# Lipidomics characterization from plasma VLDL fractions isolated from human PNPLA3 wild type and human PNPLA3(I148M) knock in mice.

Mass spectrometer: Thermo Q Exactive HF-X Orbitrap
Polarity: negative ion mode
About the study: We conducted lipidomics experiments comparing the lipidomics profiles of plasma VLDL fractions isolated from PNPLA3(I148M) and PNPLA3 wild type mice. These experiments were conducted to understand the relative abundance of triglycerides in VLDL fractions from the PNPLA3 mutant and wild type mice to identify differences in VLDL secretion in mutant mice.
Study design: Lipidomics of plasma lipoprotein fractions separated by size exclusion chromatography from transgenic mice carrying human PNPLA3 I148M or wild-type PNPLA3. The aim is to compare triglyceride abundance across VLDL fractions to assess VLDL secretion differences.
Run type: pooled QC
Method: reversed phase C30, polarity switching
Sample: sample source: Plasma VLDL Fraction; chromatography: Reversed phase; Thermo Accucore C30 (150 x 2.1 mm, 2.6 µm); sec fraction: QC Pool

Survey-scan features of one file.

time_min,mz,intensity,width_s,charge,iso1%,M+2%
6.26,662.861,5.4e4,77,-,-,-
6.26,479.320,3.8e4,13,1,37,-
6.26,549.922,3.2e4,34,-,-,-
6.26,617.845,2.8e4,23,-,-,-
6.26,699.821,2.1e4,25,-,-,-
6.27,458.913,5.8e4,56,1,21,-
6.27,607.822,4.1e4,74,-,-,-
6.27,737.581,3.9e4,20,-,-,-
6.27,583.883,3.6e4,35,-,-,-
6.27,712.834,2.5e4,25,-,-,-
6.28,575.858,2.0e4,64,-,-,-
6.28,551.857,4.0e4,43,-,-,-
6.28,585.880,2.9e4,28,-,-,-
6.28,570.867,2.6e4,24,-,-,-
6.28,491.923,2.5e4,31,-,-,-
6.29,591.810,4.4e4,89,-,-,-
6.29,639.786,2.5e4,29,-,-,-
6.30,503.941,5.4e4,75,-,-,-
6.30,451.971,3.6e4,70,-,-,-
6.30,547.925,3.2e4,65,-,-,-
6.31,483.935,5.9e4,68,-,-,-
6.31,525.884,5.5e4,77,-,-,-
6.31,467.984,2.4e4,52,-,-,-
6.32,587.816,3.9e4,32,-,-,-
6.32,562.794,2.7e4,71,-,-,-
6.32,522.892,2.3e4,12,-,-,-
6.33,530.829,6.0e4,54,-,-,-
6.33,601.831,5.5e4,48,-,-,-
6.33,536.908,3.0e4,53,-,-,-
6.33,593.806,2.8e4,66,-,-,-
6.34,526.835,4.6e4,61,-,-,-
6.34,565.873,4.3e4,76,-,-,-
6.34,476.923,3.2e4,52,-,-,-
6.35,539.900,4.6e4,67,-,-,-
6.35,462.907,4.4e4,48,-,-,-
6.35,465.986,3.8e4,27,-,-,-
6.35,578.807,3.4e4,66,-,-,-
6.35,564.790,2.7e4,36,-,-,-
6.35,464.904,2.3e4,47,-,-,-
6.35,726.645,5.6e4,67,-,-,-
6.35,658.830,2.4e4,21,-,-,-
6.36,704.810,4.9e4,27,1,33,-
6.36,585.918,4.4e4,28,-,-,-
6.38,680.870,5.0e4,25,-,-,-
6.38,764.608,2.1e4,24,-,-,-
6.39,497.951,5.1e4,67,-,-,-
6.39,453.968,3.1e4,27,-,-,-
6.41,400.156,4.0e4,26,-,-,-
6.41,629.902,2.9e4,29,-,-,-
6.43,546.842,3.6e4,50,-,-,-
6.44,468.917,2.3e4,26,-,-,-
6.45,510.885,5.6e4,62,-,-,-
6.46,456.916,3.1e4,43,-,-,-
6.46,462.888,3.0e4,16,-,-,-
6.46,498.971,3.0e4,22,-,-,-
6.46,622.795,2.1e4,38,-,-,-
6.46,502.880,2.1e4,24,-,-,-
6.46,532.932,5.2e4,25,-,-,-
6.46,725.144,4.7e4,12,-,-,-
6.46,800.165,3.5e4,14,-,-,-
6.46,598.856,3.3e4,12,-,-,-
6.46,551.883,3.1e4,24,-,-,-
6.46,496.973,2.9e4,24,-,-,-
6.46,784.100,2.7e4,9,-,-,-
6.46,602.852,2.7e4,27,-,-,-
6.46,515.925,2.2e4,30,-,-,-
6.46,302.597,2.1e4,8,-,-,-
6.47,436.978,5.4e4,43,-,-,-
6.47,432.984,4.2e4,33,-,-,-
6.47,389.094,3.8e4,10,-,-,-
6.47,436.952,3.4e4,25,-,-,-
6.47,355.322,2.1e4,30,-,-,-
6.48,566.893,5.2e4,20,-,-,-
6.48,454.900,4.3e4,30,-,-,-
6.48,450.993,4.0e4,17,-,-,-
6.48,359.084,3.2e4,10,-,-,-
6.48,539.864,3.1e4,28,-,-,-
6.48,534.930,3.0e4,34,-,-,-
6.48,299.026,2.9e4,24,-,-,-
6.48,420.939,2.6e4,20,-,-,-
6.49,844.157,4.4e4,13,-,-,-
6.49,570.890,3.1e4,32,-,-,-
6.49,558.867,3.0e4,29,-,-,-
6.49,496.849,3.0e4,33,-,-,-
6.49,316.075,2.9e4,9,-,-,-
6.49,537.867,2.7e4,22,-,-,-
6.49,446.999,2.4e4,29,-,-,-
6.49,438.974,2.2e4,35,-,-,-
6.49,764.100,2.1e4,12,-,-,-
6.50,534.867,5.4e4,36,-,-,-
6.50,530.934,4.5e4,27,-,-,-
6.50,469.945,4.5e4,32,-,-,-
6.50,541.860,2.6e4,20,-,-,-
6.50,580.804,2.3e4,46,-,-,-
6.50,767.096,2.1e4,13,1,53,-
6.50,765.098,4.2e4,15,-,-,-
6.50,448.996,4.1e4,35,-,-,-
6.50,512.881,3.3e4,51,-,-,-
6.50,600.854,2.8e4,30,-,-,-
6.50,510.864,2.5e4,30,-,-,-
